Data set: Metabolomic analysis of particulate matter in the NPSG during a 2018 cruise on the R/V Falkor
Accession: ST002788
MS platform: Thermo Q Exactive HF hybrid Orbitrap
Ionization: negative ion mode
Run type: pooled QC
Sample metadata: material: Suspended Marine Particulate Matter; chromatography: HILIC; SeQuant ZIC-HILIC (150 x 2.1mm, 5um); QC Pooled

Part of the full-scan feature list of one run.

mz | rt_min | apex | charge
282.771 | 9.59 | 2.8e5 | -
284.768 | 9.59 | 2.4e5 | -
168.884 | 9.59 | 1.6e5 | -
216.856 | 9.59 | 1.6e5 | -
210.840 | 9.59 | 1.6e5 | -
169.917 | 9.59 | 1.5e5 | -
187.883 | 9.59 | 1.5e5 | -
205.849 | 9.59 | 1.5e5 | -
286.765 | 9.59 | 1.4e5 | -
110.933 | 9.59 | 1.3e5 | -
184.894 | 9.59 | 1.2e5 | -
60.870 | 9.59 | 9.6e4 | -
192.874 | 9.59 | 9.3e4 | -
246.870 | 9.59 | 7.9e4 | -
132.867 | 9.61 | 6.9e5 | -
108.936 | 9.61 | 3.4e5 | -
170.881 | 9.61 | 1.9e5 | -
226.907 | 9.61 | 1.0e5 | -
330.919 | 9.61 | 9.2e4 | -
152.883 | 9.61 | 8.8e4 | -
186.891 | 9.61 | 8.5e4 | -
120.954 | 9.61 | 7.2e4 | -
76.958 | 9.62 | 1.8e5 | -
228.904 | 9.62 | 1.3e5 | -
150.918 | 9.64 | 1.3e5 | -
197.808 | 9.64 | 1.2e5 | -
96.953 | 9.64 | 1.2e5 | -
153.948 | 9.64 | 1.2e5 | -
97.972 | 9.64 | 1.2e5 | -
152.915 | 9.64 | 1.1e5 | -
195.811 | 9.64 | 9.2e4 | -
208.909 | 9.64 | 9.0e4 | -
210.906 | 9.64 | 7.8e4 | -
150.950 | 9.65 | 6.8e5 | -
74.961 | 9.65 | 4.5e5 | -
152.947 | 9.65 | 4.1e5 | -
169.833 | 9.65 | 3.0e5 | -
136.862 | 9.65 | 2.9e5 | -
167.836 | 9.65 | 2.2e5 | -
170.833 | 9.65 | 2.0e5 | -
166.927 | 9.65 | 1.5e5 | -
208.941 | 9.65 | 1.4e5 | -
171.831 | 9.65 | 1.4e5 | -
172.830 | 9.65 | 9.1e4 | -
168.925 | 9.65 | 7.3e4 | -
60.870 | 9.67 | 2.5e5 | -
151.950 | 9.67 | 1.8e5 | -
231.087 | 9.67 | 1.7e5 | -
173.082 | 9.67 | 1.7e5 | -
168.836 | 9.67 | 1.2e5 | -
190.943 | 9.67 | 1.2e5 | -
198.924 | 9.67 | 1.0e5 | -
61.009 | 9.67 | 9.8e4 | -
134.894 | 9.67 | 9.1e4 | -
210.938 | 9.67 | 8.6e4 | -
154.944 | 9.67 | 7.9e4 | -
192.940 | 9.69 | 1.0e5 | -
217.072 | 9.69 | 7.9e4 | -
237.124 | 9.69 | 7.4e4 | -
126.002 | 9.70 | 1.2e5 | -
60.974 | 9.70 | 1.2e5 | -
187.097 | 9.70 | 9.0e4 | -
155.058 | 9.72 | 2.1e5 | -
157.997 | 9.72 | 8.3e4 | -
317.161 | 9.72 | 7.7e4 | -
60.983 | 9.73 | 6.8e5 | -
92.024 | 9.73 | 3.9e5 | -
65.013 | 9.73 | 2.7e5 | -
95.024 | 9.73 | 1.8e5 | -
201.077 | 9.73 | 1.6e5 | -
149.046 | 9.73 | 1.3e5 | -
174.940 | 9.73 | 1.1e5 | -
108.019 | 9.73 | 1.1e5 | -
61.010 | 9.73 | 9.3e4 | -
149.962 | 9.73 | 7.5e4 | -
61.005 | 9.75 | 1.1e5 | -
91.029 | 9.78 | 5.3e5 | -
130.040 | 9.78 | 4.0e5 | -
120.056 | 9.78 | 3.5e5 | -
134.035 | 9.78 | 3.1e5 | -
163.062 | 9.78 | 2.7e5 | -
157.051 | 9.78 | 2.6e5 | -
186.078 | 9.78 | 2.4e5 | -
147.067 | 9.78 | 1.7e5 | -
198.078 | 9.78 | 1.7e5 | -
185.082 | 9.78 | 1.5e5 | -
146.071 | 9.78 | 1.5e5 | -
162.067 | 9.78 | 1.4e5 | -
84.008 | 9.78 | 1.2e5 | -
217.072 | 9.78 | 1.2e5 | -
119.024 | 9.78 | 1.1e5 | -
157.000 | 9.78 | 1.0e5 | -
96.056 | 9.78 | 9.6e4 | -
99.019 | 9.78 | 9.5e4 | -
213.089 | 9.78 | 9.2e4 | -
138.066 | 9.78 | 9.0e4 | -
196.025 | 9.78 | 8.5e4 | -
134.949 | 9.78 | 7.6e4 | -
80.964 | 9.79 | 2.9e5 | -
118.040 | 9.79 | 2.9e5 | -
144.056 | 9.79 | 1.2e5 | -
160.051 | 9.79 | 1.0e5 | -
173.009 | 9.79 | 8.5e4 | -
128.031 | 9.81 | 4.2e5 | -
60.978 | 9.81 | 9.1e4 | -
199.097 | 9.81 | 7.9e4 | -
134.981 | 9.82 | 7.0e5 | -
115.075 | 9.82 | 3.8e5 | -
66.009 | 9.82 | 2.3e5 | -
93.008 | 9.82 | 1.4e5 | -
116.024 | 9.82 | 1.0e5 | -
97.040 | 9.82 | 9.3e4 | -
202.073 | 9.82 | 9.2e4 | -
157.086 | 9.82 | 7.3e4 | -
87.008 | 9.84 | 3.6e5 | -
171.067 | 9.84 | 3.0e5 | -
263.114 | 9.84 | 1.3e5 | -
152.970 | 9.84 | 7.8e4 | -
114.985 | 9.84 | 7.6e4 | -
61.027 | 9.85 | 2.2e5 | -
60.979 | 9.85 | 1.4e5 | -
65.997 | 9.85 | 1.2e5 | -
111.019 | 9.85 | 9.0e4 | -
60.974 | 9.87 | 1.5e5 | -
101.023 | 9.87 | 1.4e5 | -
157.015 | 9.87 | 1.3e5 | -
61.009 | 9.87 | 1.1e5 | -
125.035 | 9.87 | 1.1e5 | -
60.870 | 9.88 | 4.6e5 | -
227.342 | 9.88 | 1.6e5 | -
83.049 | 9.88 | 8.4e4 | -
107.024 | 9.90 | 1.6e5 | -
127.050 | 9.90 | 1.1e5 | -
247.083 | 9.90 | 9.4e4 | -
129.091 | 9.91 | 1.5e5 | -
135.944 | 9.91 | 1.2e5 | -
166.054 | 9.93 | 1.9e5 | -
307.140 | 9.93 | 8.5e4 | -
145.061 | 9.94 | 6.7e5 | -
61.027 | 9.94 | 1.8e5 | -
215.092 | 9.94 | 1.8e5 | -
289.042 | 9.94 | 1.5e5 | -
97.065 | 9.94 | 1.4e5 | -
60.980 | 9.94 | 1.1e5 | -
273.135 | 9.96 | 9.5e4 | -
173.977 | 9.97 | 1.1e5 | -
249.098 | 9.97 | 9.3e4 | -
168.015 | 9.97 | 9.3e4 | -
289.054 | 9.97 | 8.6e4 | -
127.039 | 9.99 | 2.1e5 | -
219.087 | 10.00 | 2.3e5 | -
114.019 | 10.00 | 1.2e5 | -
196.025 | 10.00 | 9.8e4 | -
60.967 | 10.02 | 6.2e5 | -
61.017 | 10.02 | 5.4e5 | -
115.003 | 10.02 | 4.4e5 | -
159.066 | 10.02 | 3.7e5 | -
120.056 | 10.02 | 3.0e5 | -
133.051 | 10.02 | 2.6e5 | -
118.040 | 10.02 | 2.5e5 | -
61.009 | 10.02 | 1.5e5 | -
375.131 | 10.02 | 1.4e5 | -
171.102 | 10.02 | 8.6e4 | -
214.081 | 10.02 | 8.6e4 | -
157.015 | 10.02 | 8.3e4 | -
363.092 | 10.02 | 7.2e4 | -
95.979 | 10.04 | 2.8e5 | -
92.024 | 10.04 | 2.8e5 | -
389.127 | 10.04 | 2.7e5 | -
144.056 | 10.04 | 1.4e5 | -
363.079 | 10.04 | 1.1e5 | -
60.974 | 10.04 | 9.6e4 | -
220.179 | 10.04 | 8.9e4 | -
375.119 | 10.05 | 1.9e5 | -
71.013 | 10.05 | 1.8e5 | -
233.103 | 10.05 | 1.7e5 | -
377.086 | 10.05 | 1.5e5 | -
149.994 | 10.05 | 1.3e5 | -
245.103 | 10.05 | 1.1e5 | -
76.969 | 10.07 | 6.1e5 | -
198.078 | 10.07 | 9.9e4 | -
153.019 | 10.07 | 7.8e4 | -
352.146 | 10.08 | 2.3e5 | -
217.108 | 10.08 | 1.2e5 | -
155.070 | 10.08 | 9.8e4 | -
60.870 | 10.10 | 4.9e5 | -
61.005 | 10.10 | 1.2e5 | -
168.004 | 10.11 | 1.2e5 | -
258.944 | 10.11 | 6.9e4 | -
61.036 | 10.13 | 1.9e5 | -
84.008 | 10.13 | 1.5e5 | -
60.957 | 10.14 | 2.3e5 | -
61.998 | 10.14 | 1.7e5 | -
206.075 | 10.14 | 1.4e5 | -
89.023 | 10.14 | 1.3e5 | -
103.039 | 10.14 | 1.1e5 | -
237.124 | 10.14 | 9.2e4 | -
60.870 | 10.16 | 4.6e5 | -
135.970 | 10.16 | 2.4e5 | -
277.130 | 10.16 | 2.1e5 | -
60.967 | 10.17 | 5.0e5 | -
123.901 | 10.17 | 4.5e5 | -
201.113 | 10.17 | 1.1e5 | -
156.942 | 10.19 | 6.0e5 | -
172.957 | 10.19 | 5.9e5 | -
142.962 | 10.19 | 4.0e5 | -
238.949 | 10.19 | 3.4e5 | -
129.055 | 10.19 | 3.4e5 | -
65.013 | 10.19 | 3.3e5 | -
132.951 | 10.19 | 3.2e5 | -
134.035 | 10.19 | 2.7e5 | -
144.975 | 10.19 | 2.7e5 | -
65.997 | 10.19 | 2.1e5 | -
187.061 | 10.19 | 2.0e5 | -
221.067 | 10.19 | 1.3e5 | -
93.008 | 10.19 | 1.2e5 | -
114.019 | 10.19 | 9.9e4 | -
97.040 | 10.19 | 9.7e4 | -
175.061 | 10.20 | 3.0e5 | -
60.974 | 10.20 | 1.6e5 | -
177.077 | 10.20 | 1.5e5 | -
121.040 | 10.20 | 1.3e5 | -
103.998 | 10.20 | 7.1e4 | -
165.019 | 10.22 | 5.1e5 | -
189.077 | 10.22 | 1.8e5 | -
157.997 | 10.22 | 9.1e4 | -
333.155 | 10.22 | 7.0e4 | -
111.019 | 10.22 | 6.9e4 | -
203.092 | 10.23 | 1.7e5 | -
60.957 | 10.23 | 1.7e5 | -
135.982 | 10.23 | 1.4e5 | -
198.078 | 10.23 | 1.0e5 | -
61.009 | 10.25 | 1.8e5 | -
129.018 | 10.26 | 5.5e5 | -
94.913 | 10.26 | 1.1e5 | -
203.056 | 10.26 | 8.2e4 | -
173.045 | 10.28 | 5.4e5 | -
121.028 | 10.28 | 3.9e5 | -
115.039 | 10.28 | 2.2e5 | -
103.039 | 10.28 | 8.9e4 | -
143.070 | 10.29 | 2.6e5 | -
85.028 | 10.29 | 2.6e5 | -
101.034 | 10.29 | 1.2e5 | -
136.076 | 10.29 | 9.1e4 | -
153.018 | 10.29 | 7.0e4 | -
61.002 | 10.31 | 5.6e5 | -
91.029 | 10.31 | 5.4e5 | -
130.040 | 10.31 | 2.6e5 | -
189.040 | 10.31 | 2.1e5 | -
150.066 | 10.31 | 2.0e5 | -
147.067 | 10.31 | 1.5e5 | -
284.268 | 10.31 | 1.1e5 | -
245.103 | 10.31 | 1.0e5 | -
110.035 | 10.32 | 1.9e5 | -
60.976 | 10.32 | 1.2e5 | -
257.948 | 10.32 | 9.1e4 | -
150.959 | 10.32 | 8.3e4 | -
143.107 | 10.34 | 2.2e5 | -
259.119 | 10.37 | 2.1e5 | -
196.025 | 10.37 | 1.5e5 | -
117.055 | 10.37 | 7.6e4 | -
60.870 | 10.38 | 5.1e5 | -
103.998 | 10.40 | 1.0e5 | -
173.008 | 10.40 | 8.3e4 | -
61.027 | 10.41 | 2.7e5 | -
174.889 | 10.41 | 1.0e5 | -
217.108 | 10.41 | 9.0e4 | -
91.029 | 10.43 | 6.5e5 | -
136.051 | 10.43 | 3.7e5 | -
74.024 | 10.43 | 2.8e5 | -
147.067 | 10.43 | 1.7e5 | -
96.911 | 10.43 | 9.4e4 | -
65.013 | 10.44 | 4.5e5 | -
92.024 | 10.44 | 4.4e5 | -
68.013 | 10.44 | 3.8e5 | -
134.960 | 10.44 | 3.2e5 | -
105.045 | 10.44 | 3.1e5 | -
163.062 | 10.44 | 2.9e5 | -
130.040 | 10.44 | 2.7e5 | -
65.997 | 10.44 | 2.6e5 | -
98.024 | 10.44 | 2.0e5 | -
124.051 | 10.44 | 1.9e5 | -
111.055 | 10.44 | 1.8e5 | -
198.078 | 10.44 | 1.3e5 | -
94.913 | 10.44 | 1.1e5 | -
263.114 | 10.44 | 8.8e4 | -
60.979 | 10.46 | 1.3e5 | -
113.060 | 10.46 | 1.0e5 | -
154.946 | 10.47 | 1.1e5 | -
173.977 | 10.49 | 1.4e5 | -
217.072 | 10.49 | 1.0e5 | -
145.050 | 10.50 | 5.6e5 | -
148.051 | 10.50 | 3.4e5 | -
82.029 | 10.50 | 3.2e5 | -
122.035 | 10.50 | 2.9e5 | -
186.078 | 10.50 | 2.3e5 | -
95.024 | 10.50 | 1.8e5 | -
138.066 | 10.50 | 1.8e5 | -
125.035 | 10.50 | 1.5e5 | -
155.071 | 10.50 | 1.2e5 | -
60.870 | 10.52 | 4.6e5 | -
61.017 | 10.52 | 4.1e5 | -
118.040 | 10.52 | 3.0e5 | -
121.051 | 10.52 | 2.8e5 | -
133.051 | 10.52 | 1.9e5 | -
93.008 | 10.52 | 1.4e5 | -
172.062 | 10.52 | 1.4e5 | -
146.071 | 10.52 | 1.3e5 | -
171.138 | 10.52 | 1.2e5 | -
115.075 | 10.53 | 3.8e5 | -
96.976 | 10.53 | 2.5e5 | -
101.034 | 10.53 | 1.2e5 | -
114.019 | 10.53 | 1.1e5 | -
161.081 | 10.55 | 2.3e5 | -
61.036 | 10.55 | 1.9e5 | -
346.056 | 10.55 | 1.7e5 | -
187.097 | 10.55 | 1.2e5 | -
171.067 | 10.56 | 2.7e5 | -
108.019 | 10.56 | 1.8e5 | -
160.051 | 10.56 | 1.2e5 | -
351.041 | 10.58 | 6.4e5 | -
291.146 | 10.59 | 1.0e5 | -
203.056 | 10.61 | 8.7e4 | -
346.872 | 10.63 | 6.9e5 | -
122.967 | 10.63 | 6.2e5 | -
348.870 | 10.63 | 5.0e5 | -
156.942 | 10.63 | 4.6e5 | -
255.233 | 10.63 | 4.5e5 | -
60.957 | 10.63 | 2.6e5 | -
125.899 | 10.63 | 1.9e5 | -
144.975 | 10.63 | 1.4e5 | -
217.108 | 10.63 | 1.1e5 | -
61.004 | 10.66 | 1.5e5 | -
60.974 | 10.67 | 1.6e5 | -
243.124 | 10.67 | 1.3e5 | -
171.102 | 10.67 | 9.6e4 | -
60.967 | 10.69 | 6.4e5 | -
61.017 | 10.69 | 3.6e5 | -
64.000 | 10.69 | 1.1e5 | -
144.056 | 10.69 | 9.9e4 | -
237.124 | 10.69 | 8.3e4 | -
65.013 | 10.70 | 5.5e5 | -
120.056 | 10.70 | 3.6e5 | -
92.024 | 10.70 | 3.5e5 | -
82.040 | 10.70 | 3.3e5 | -
123.055 | 10.70 | 2.6e5 | -
93.008 | 10.70 | 1.9e5 | -
89.023 | 10.70 | 1.2e5 | -
114.935 | 10.72 | 3.5e5 | -
61.009 | 10.72 | 1.1e5 | -
157.015 | 10.72 | 1.1e5 | -
155.999 | 10.73 | 3.3e5 | -
213.073 | 10.75 | 9.3e4 | -
123.901 | 10.76 | 4.8e5 | -
132.867 | 10.76 | 9.1e4 | -
352.045 | 10.78 | 1.2e5 | -
61.017 | 10.79 | 4.9e5 | -
96.911 | 10.79 | 1.0e5 | -
111.055 | 10.79 | 9.5e4 | -
194.996 | 10.79 | 8.7e4 | -
61.009 | 10.81 | 2.0e5 | -
245.103 | 10.81 | 1.3e5 | -
138.066 | 10.81 | 1.2e5 | -
186.078 | 10.81 | 1.0e5 | -
161.045 | 10.82 | 6.3e5 | -
128.034 | 10.82 | 3.1e5 | -
317.055 | 10.82 | 3.1e5 | -
191.975 | 10.82 | 2.0e5 | -
61.036 | 10.82 | 1.9e5 | -
168.027 | 10.82 | 1.6e5 | -
186.025 | 10.85 | 3.4e5 | -
102.055 | 10.85 | 2.4e5 | -
227.341 | 10.85 | 1.9e5 | -
61.006 | 10.85 | 1.2e5 | -
107.024 | 10.87 | 1.6e5 | -
201.113 | 10.87 | 9.9e4 | -
237.124 | 10.87 | 9.1e4 | -
124.051 | 10.90 | 1.2e5 | -
135.944 | 10.90 | 1.1e5 | -
157.997 | 10.90 | 1.1e5 | -
333.156 | 10.90 | 8.7e4 | -
192.972 | 10.91 | 2.5e5 | -
61.002 | 10.93 | 4.7e5 | -
60.981 | 10.94 | 3.6e5 | -
60.870 | 10.96 | 5.1e5 | -
289.130 | 10.97 | 1.7e5 | -
341.109 | 10.97 | 8.9e4 | -
114.985 | 10.97 | 7.9e4 | -
352.146 | 10.99 | 3.3e5 | -
375.119 | 10.99 | 1.9e5 | -
233.103 | 10.99 | 1.4e5 | -
95.024 | 10.99 | 1.3e5 | -
375.131 | 10.99 | 9.8e4 | -
156.942 | 11.00 | 4.8e5 | -
141.965 | 11.00 | 3.6e5 | -
144.974 | 11.00 | 2.9e5 | -
132.867 | 11.00 | 2.5e5 | -
198.956 | 11.00 | 2.5e5 | -
174.974 | 11.00 | 1.5e5 | -
152.970 | 11.00 | 9.0e4 | -
